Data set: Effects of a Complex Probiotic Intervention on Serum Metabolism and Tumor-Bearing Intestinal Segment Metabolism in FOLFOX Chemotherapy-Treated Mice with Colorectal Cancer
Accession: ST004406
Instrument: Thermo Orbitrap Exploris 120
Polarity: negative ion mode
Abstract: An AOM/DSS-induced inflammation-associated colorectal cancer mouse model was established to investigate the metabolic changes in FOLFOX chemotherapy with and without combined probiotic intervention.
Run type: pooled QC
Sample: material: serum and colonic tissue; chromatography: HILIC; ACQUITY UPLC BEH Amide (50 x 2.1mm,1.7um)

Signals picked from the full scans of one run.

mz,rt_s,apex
116.928,11,1.1e6
248.972,11,2.5e5
73.029,13,1.0e6
337.204,14,1.9e6
1042.239,16,1.9e6
294.004,16,1.8e6
249.007,16,1.2e6
726.535,16,1.6e6
261.006,16,8.1e5
116.928,17,1.5e6
379.251,21,1.9e6
1112.822,21,1.8e6
1063.810,21,1.6e6
981.796,21,1.6e6
1042.831,21,1.5e6
204.980,22,1.7e6
625.445,22,1.9e6
335.078,22,1.6e6
415.214,23,1.9e6
597.428,23,1.6e6
265.217,23,1.4e6
173.071,24,1.9e6
507.440,24,1.7e6
148.040,24,1.5e6
215.001,24,1.4e6
555.439,24,1.1e6
133.991,24,1.7e6
179.988,25,5.8e5
116.928,26,1.5e6
309.205,26,1.5e6
501.393,26,1.3e6
346.168,26,1.2e6
445.189,26,1.2e6
291.195,26,1.1e6
831.499,26,1.0e6
327.289,26,9.4e5
173.008,26,8.8e5
211.133,26,6.5e5
421.221,26,5.8e5
914.645,26,1.9e6
886.614,26,1.7e6
265.180,26,1.6e6
503.409,26,9.9e5
263.164,26,9.6e5
167.107,26,8.4e5
477.393,26,6.9e5
556.443,26,5.5e5
337.237,27,2.0e6
183.102,27,2.0e6
971.657,27,2.0e6
279.159,27,1.4e6
842.544,27,1.4e6
817.538,27,1.2e6
819.550,27,1.1e6
888.628,27,9.4e5
211.058,27,9.2e5
447.347,27,6.5e5
164.035,27,6.3e5
445.331,27,4.8e5
793.541,28,1.8e6
311.222,28,1.6e6
331.190,28,1.3e6
795.558,28,1.2e6
791.529,28,1.2e6
769.543,28,1.1e6
768.532,28,6.9e5
763.555,28,6.8e5
247.082,28,6.7e5
789.510,28,4.7e5
870.676,28,4.7e5
159.064,28,3.5e5
188.951,28,2.7e5
874.661,28,1.8e5
242.048,28,1.4e6
284.960,28,1.1e6
429.299,28,9.9e5
286.958,28,9.8e5
865.641,28,6.2e5
765.509,28,5.8e5
864.508,29,1.9e6
182.824,29,1.8e6
836.477,29,1.5e6
160.842,29,1.3e6
987.640,29,1.2e6
840.492,29,1.1e6
449.149,29,1.1e6
184.822,29,1.0e6
180.841,29,9.6e5
180.826,29,9.5e5
178.843,29,9.3e5
890.507,29,8.8e5
959.608,29,7.4e5
174.055,29,7.2e5
140.919,29,7.0e5
904.613,29,6.6e5
162.840,29,6.5e5
395.161,29,6.4e5
142.917,29,6.3e5
961.623,29,6.0e5
198.798,29,5.9e5
862.480,29,5.7e5
697.523,29,5.4e5
224.032,29,5.4e5
709.522,29,4.6e5
711.539,29,4.5e5
141.091,29,4.3e5
1011.641,29,3.9e5
145.014,29,3.8e5
433.140,29,3.7e5
375.603,29,2.7e5
530.427,29,2.4e5
224.762,29,2.3e5
167.851,29,2.2e5
838.479,30,1.8e6
455.315,30,1.7e6
243.043,30,1.1e6
129.091,30,9.8e5
273.974,30,8.9e5
154.947,30,7.8e5
271.976,30,7.7e5
888.508,30,7.4e5
886.478,30,5.9e5
140.986,30,5.7e5
151.947,30,5.2e5
884.478,30,5.2e5
900.632,30,5.2e5
895.453,30,4.7e5
197.042,30,4.6e5
860.478,30,4.6e5
169.849,30,2.9e5
983.609,30,2.4e5
163.896,30,2.1e5
249.025,30,1.7e5
210.007,30,1.2e6
445.140,30,9.2e5
443.143,30,9.0e5
256.966,30,8.4e5
363.216,30,7.8e5
258.964,30,7.5e5
874.612,30,4.7e5
403.188,30,3.0e5
451.378,30,2.3e5
898.539,30,2.1e5
871.688,31,1.2e6
821.564,31,8.6e5
496.271,31,8.1e5
473.362,31,7.2e5
125.035,31,6.9e5
789.610,31,6.7e5
172.957,31,6.2e5
208.064,31,4.3e5
787.595,31,3.5e5
425.254,31,3.4e5
222.764,31,3.4e5
165.894,31,2.4e5
189.003,32,1.1e6
217.002,32,9.1e5
792.574,32,6.9e5
207.050,32,6.5e5
531.298,32,6.0e5
759.563,32,4.1e5
926.607,32,3.9e5
342.173,32,3.5e5
843.658,32,3.1e5
155.001,32,8.9e5
156.990,32,6.0e5
295.154,32,5.2e5
227.164,32,3.1e5
902.543,32,3.0e5
946.568,32,2.7e5
155.061,32,1.8e5
880.643,33,1.8e6
147.029,33,1.1e6
164.035,33,9.3e5
211.071,33,8.7e5
875.594,33,7.3e5
974.602,33,5.8e5
109.040,33,4.9e5
912.507,33,4.8e5
106.041,33,4.8e5
147.066,33,3.8e5
950.606,33,3.6e5
915.508,33,3.3e5
1035.639,33,3.3e5
99.290,34,1.9e6
828.589,34,1.8e6
850.594,34,1.7e6
906.611,34,1.4e6
869.564,34,1.2e6
255.087,34,9.2e5
180.033,34,7.9e5
919.624,34,7.5e5
958.642,34,4.5e5
365.181,34,4.0e5
97.040,34,2.9e5
882.615,34,1.8e6
86.172,34,1.2e6
920.608,34,1.1e6
794.565,34,8.9e5
788.558,34,8.6e5
327.107,34,7.6e5
537.414,34,7.1e5
213.016,34,6.8e5
798.542,34,6.5e5
293.086,34,6.5e5
236.104,34,5.8e5
943.600,34,5.6e5
307.201,34,4.8e5
557.362,34,4.8e5
591.461,34,4.5e5
89.175,34,4.4e5
377.268,34,3.3e5
589.445,34,2.6e5
928.587,35,1.8e6
770.509,35,1.4e6
826.594,35,1.4e6
353.232,35,1.3e6
952.588,35,1.1e6
954.602,35,8.9e5
862.556,35,8.5e5
810.506,35,8.0e5
579.496,35,6.4e5
249.076,35,6.3e5
573.450,35,6.0e5
85.836,35,5.6e5
956.621,35,4.7e5
267.071,35,4.6e5
563.429,35,3.4e5
967.599,35,3.3e5
89.399,35,2.9e5
83.394,36,1.8e6
93.509,36,1.8e6
900.556,36,1.7e6
577.481,36,1.7e6
838.557,36,1.7e6
924.556,36,1.6e6
83.057,36,1.6e6
575.466,36,1.4e6
535.398,36,1.2e6
519.403,36,1.2e6
86.284,36,1.0e6
744.495,36,9.6e5
83.505,36,8.5e5
926.568,36,7.9e5
201.112,36,7.7e5
86.396,36,5.4e5
83.281,36,5.3e5
194.048,36,5.2e5
915.560,36,4.8e5
86.508,36,4.7e5
547.434,36,4.5e5
364.178,36,3.4e5
732.494,36,2.0e6
720.494,36,1.8e6
786.504,36,1.7e6
301.103,36,1.5e6
93.621,36,1.4e6
83.170,36,1.1e6
708.495,36,9.5e5
734.510,36,9.1e5
80.391,36,8.8e5
365.195,36,8.1e5
93.733,36,6.9e5
718.478,36,6.1e5
549.450,36,5.6e5
336.147,36,5.4e5
551.465,36,5.2e5
83.618,36,5.1e5
262.144,36,4.8e5
265.107,36,4.6e5
87.838,36,4.5e5
529.329,36,4.5e5
94.068,36,3.9e5
421.330,36,3.4e5
694.479,37,5.6e5
465.356,37,4.3e5
91.066,38,1.4e6
73.029,38,9.0e5
339.107,38,5.6e5
520.407,38,4.2e5
397.331,38,3.8e5
91.177,38,3.7e5
802.558,38,1.9e6
241.071,38,1.4e6
876.556,38,5.8e5
503.314,38,3.7e5
204.145,38,3.0e5
277.216,39,1.6e6
142.060,39,1.6e6
117.070,39,1.4e6
84.723,39,1.3e6
252.159,39,1.3e6
239.128,39,1.2e6
808.617,39,1.2e6
287.007,39,1.1e6
82.504,39,1.0e6
85.171,39,1.0e6
161.998,39,9.9e5
696.493,39,9.2e5
147.011,39,8.9e5
309.279,39,8.8e5
240.159,39,8.8e5
82.056,39,8.7e5
770.565,39,8.7e5
359.185,39,8.3e5
712.526,39,8.2e5
686.510,39,7.4e5
84.834,39,7.1e5
145.050,39,7.1e5
902.569,39,6.9e5
904.587,39,6.5e5
710.508,39,6.5e5
672.496,39,6.5e5
80.951,39,6.3e5
944.585,39,6.3e5
77.612,39,6.3e5
736.490,39,6.3e5
166.050,39,6.1e5
80.727,39,6.0e5
77.836,39,5.7e5
299.221,39,5.6e5
80.503,39,5.3e5
626.858,39,5.3e5
784.617,39,5.3e5
712.489,39,5.2e5
449.361,39,4.9e5
163.025,39,4.5e5
85.282,39,4.4e5
254.175,39,4.2e5
136.040,39,3.9e5
86.732,39,3.6e5
517.387,39,3.3e5
899.568,39,1.9e6
237.060,39,1.8e6
507.221,39,1.7e6
335.221,39,1.6e6
283.190,39,1.5e6
173.008,39,1.4e6
266.139,39,1.3e6
512.267,39,1.2e6
228.159,39,9.6e5
920.581,39,9.4e5
906.608,39,9.1e5
945.631,39,9.1e5
521.419,39,8.8e5
366.118,39,8.6e5
79.390,39,8.0e5
916.559,39,7.4e5
892.553,39,7.4e5
389.268,39,7.1e5
88.064,39,6.8e5
269.247,39,6.6e5
147.044,39,6.6e5
142.998,39,6.1e5
457.330,39,6.1e5
199.133,39,6.0e5
119.016,39,5.8e5
491.372,39,5.1e5
107.050,39,5.1e5
496.245,39,5.1e5
670.478,39,5.0e5
269.175,39,4.8e5
940.552,39,4.6e5
237.112,39,4.5e5
593.476,39,4.3e5
233.029,39,4.2e5
250.144,39,4.0e5
80.965,39,3.8e5
83.013,39,3.6e5
157.123,39,3.5e5
127.948,39,3.4e5
154.036,39,3.4e5
234.063,39,3.4e5
88.175,39,3.3e5
227.128,39,3.2e5
964.622,39,3.2e5
267.123,39,3.1e5
523.433,39,3.1e5
836.563,39,2.7e5
98.024,39,2.7e5
119.976,40,1.8e6
226.144,40,1.4e6
201.149,40,1.4e6
163.039,40,1.3e6
349.237,40,1.1e6
119.034,40,1.1e6
157.086,40,8.1e5
349.149,40,8.1e5
175.024,40,7.5e5
245.117,40,7.4e5
795.547,40,7.4e5
505.279,40,6.8e5
145.014,40,5.6e5
214.144,40,5.0e5
496.271,40,4.9e5
557.286,40,4.8e5
481.278,40,4.4e5
855.500,40,4.2e5
249.148,40,3.9e5
311.167,40,3.7e5
